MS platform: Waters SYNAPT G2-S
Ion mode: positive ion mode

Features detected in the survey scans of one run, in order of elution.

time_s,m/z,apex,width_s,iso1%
957,551.4991,2.4e3,37,36
957,841.7194,1.6e3,22,53
957,537.4835,1.4e3,29,42
957,787.6732,1.1e3,41,58
957,301.0038,1.1e3,73,-
957,794.7305,9.7e2,29,-
962,824.7638,8.7e3,29,49
962,845.6937,7.3e3,29,60
962,577.5151,1.6e3,36,50
962,668.6147,9.6e2,82,-
966,838.7803,4.6e3,29,56
966,829.7176,2.3e3,32,54
966,152.1068,1.2e3,371,-
966,843.7388,1.1e3,29,-
966,603.5298,8.7e2,78,-
966,290.0140,7.5e2,189,-
970,223.0634,1.3e3,81,-
970,489.0528,9.3e2,258,-
970,208.0320,8.1e2,147,-
970,267.9665,7.6e2,57,-
974,282.9924,8.3e2,131,-
978,357.0112,3.1e3,128,33
978,371.0994,1.3e3,152,-
978,328.9622,9.7e2,107,-
978,298.0456,8.2e2,70,-
982,191.0003,8.1e2,110,-
982,308.0244,7.5e2,118,-
986,357.0661,3.1e3,200,-
986,796.7404,1.1e3,25,-
991,522.5947,1.4e3,52,-
991,505.1018,9.2e2,266,-
994,182.1900,1.4e3,44,-
994,577.1227,8.9e2,118,-
994,324.3239,8.4e2,93,-
994,725.2288,8.3e2,20,-
994,212.1643,7.5e2,323,-
999,503.1045,2.2e3,249,-
999,552.6319,9.1e2,86,-
1003,613.1786,5.9e3,249,48
1003,763.2138,3.5e3,237,-
1003,429.0863,2.7e3,224,-
1003,221.0840,2.7e3,221,-
1003,166.1589,1.2e3,233,-
1003,237.0786,1.0e3,180,-
1003,782.7141,7.7e2,217,72
1003,345.9889,7.4e2,164,-
1006,761.2155,1.9e4,294,-
1006,102.0914,1.4e3,130,-
1006,284.0268,1.1e3,33,-
1006,251.1746,8.6e2,44,-
1006,429.2418,8.5e2,24,-
1006,764.5376,8.2e2,61,-
1011,297.0449,2.6e3,177,-
1011,371.0629,2.4e3,204,-
1011,206.1169,1.2e3,74,-
1011,519.1363,1.1e3,233,-
1011,831.6667,8.4e2,37,-
1015,537.1625,4.7e3,232,-
1015,551.6280,3.2e3,74,-
1015,838.7641,8.4e2,57,-
1019,538.1603,3.2e3,214,-
1019,323.1956,9.7e2,49,-
1019,600.4625,7.5e2,205,-
1023,688.1954,7.2e3,261,37
1023,837.2319,3.0e3,180,-
1023,252.1954,7.3e2,45,-
1028,758.2169,6.7e4,286,75
1028,685.1992,4.6e4,257,-
1028,610.1801,3.3e4,266,58
1028,512.4125,1.0e3,266,-
1028,309.1864,7.7e2,91,-
1031,355.0682,1.3e4,241,36
1031,762.2140,9.6e3,286,-
1031,125.0708,1.7e3,127,-
1031,181.1333,9.2e2,160,-
1031,372.0639,8.8e2,221,-
1035,125.1074,1.3e3,241,-
1035,290.1743,8.8e2,225,-
1040,686.1972,3.6e4,261,-
1040,539.1601,1.3e3,89,-
1040,206.1176,1.3e3,160,-
1040,504.1048,1.1e3,214,-
1040,239.1482,1.0e3,216,-
1040,751.5187,7.6e2,98,-
1043,536.1620,8.0e3,250,-
1043,138.0913,1.2e3,279,-
1043,834.7455,9.2e2,103,-
1043,723.5074,8.6e2,204,-
1043,380.2928,8.0e2,213,-
1043,328.2087,7.5e2,224,-
1048,835.7482,9.8e2,103,-
1048,849.7564,8.8e2,73,-
1048,195.1126,8.0e2,101,-
1052,687.1971,1.5e4,269,-
1052,209.1645,2.4e3,200,-
1052,283.1741,1.4e3,250,-
1052,210.1846,1.2e3,273,-
1052,237.1597,1.1e3,93,-
1052,847.7485,7.8e2,91,-
1056,684.1985,7.0e4,261,-
1056,764.2167,1.4e3,54,-
1056,710.1924,1.2e3,25,-
1060,752.2300,1.4e3,103,-
1060,764.2058,1.2e3,69,-
1060,309.1883,9.6e2,103,-
1064,284.0244,1.4e3,86,-
1064,220.1690,7.7e2,94,-
1068,664.4520,1.7e3,138,-
1068,750.5184,1.4e3,106,-
1068,234.1845,1.0e3,106,-
1072,663.4493,3.1e3,123,45
1072,710.2013,1.6e3,208,-
1072,848.7650,8.7e2,131,-
1077,308.1844,3.4e3,232,-
1077,237.1955,2.0e3,188,-
1077,371.2256,1.3e3,237,-
1077,836.7546,1.1e3,49,-
1077,195.1219,1.0e3,146,-
1077,228.1020,8.9e2,107,-
1077,178.1220,8.5e2,375,-
1080,615.1768,1.0e3,160,-
1080,822.7548,1.0e3,29,-
1080,556.4382,9.3e2,221,-
1080,238.1792,8.3e2,192,-
1080,277.1894,7.6e2,90,-
1085,224.1638,7.8e2,172,-
1089,822.7451,1.3e3,127,72
1089,824.7692,1.3e3,78,-
1089,309.2220,1.1e3,49,-
1089,322.2110,1.0e3,103,-
1089,224.0586,8.9e2,195,-
1092,182.1900,1.7e3,168,-
1092,170.1365,1.3e3,180,-
1092,468.3885,7.5e2,220,-
1092,520.1367,7.5e2,175,-
1097,363.3084,9.5e2,309,-
1097,768.6985,8.4e2,37,-
1097,786.5945,8.1e2,49,-
1097,103.0755,7.7e2,299,-
1101,214.2525,1.6e3,261,-
1105,476.3032,7.7e2,184,-
1109,327.0768,1.5e3,180,-
1109,486.4961,1.5e3,37,-
1109,849.7615,1.1e3,49,-
1109,149.0597,1.1e3,197,-
1109,706.1376,7.6e2,61,-
1109,207.1855,7.4e2,200,-
1114,824.7577,1.6e3,106,56
1114,177.1118,1.1e3,212,-
1117,752.2314,2.1e3,228,29
1117,837.2458,1.1e3,54,-
1117,838.7683,1.1e3,65,-
1117,407.3346,7.4e2,265,-
1121,608.3809,1.0e3,110,-
1121,822.7488,9.8e2,139,-
1121,193.1697,7.5e2,78,-
1129,780.1504,1.3e3,69,-
1129,600.4669,7.5e2,163,-
1134,199.1803,1.4e3,135,-
1134,823.7443,8.2e2,17,-
1142,327.2001,1.7e3,266,-
1142,459.4763,1.1e3,24,-
1142,153.1384,9.9e2,188,-
1142,820.7345,7.9e2,52,-
1146,796.7340,1.1e3,147,-
1146,225.1957,7.5e2,151,-
1149,710.2097,9.6e2,40,-
1149,652.4083,8.0e2,138,-
1158,838.2346,1.2e3,155,-
1158,343.2942,8.0e2,45,-
1166,693.1754,1.0e3,79,-
1166,824.7661,9.7e2,32,-
1171,804.2483,1.2e3,37,-
1171,210.1574,1.0e3,106,-
1174,251.0475,7.8e2,36,-
1174,600.4596,7.3e2,32,-
1178,696.4333,7.4e2,171,-
1183,538.1608,1.7e3,114,52
1195,327.3803,7.4e2,204,-
1203,780.1351,8.9e2,33,-
1206,129.1024,8.1e2,57,-
1206,706.1385,7.9e2,25,-
1211,476.3076,9.5e2,28,-
1211,395.1653,7.4e2,44,-
1215,503.1008,9.2e2,24,-
1215,708.1250,8.7e2,40,37
1220,564.3574,7.9e2,25,-
1220,170.1291,7.4e2,60,-
1223,357.0693,1.2e3,28,-
1235,533.3418,7.8e2,40,-
1240,728.2229,1.3e3,122,-
1243,726.2254,3.0e3,127,-
1248,153.0900,2.4e3,81,-
1248,117.1133,7.9e2,28,-
1251,727.2240,2.7e3,163,-
1251,155.0871,9.5e2,64,-
1276,388.3915,1.1e3,99,-
1288,178.1435,1.1e3,186,-
1288,782.7189,7.5e2,33,-
1292,331.2079,1.4e3,203,-
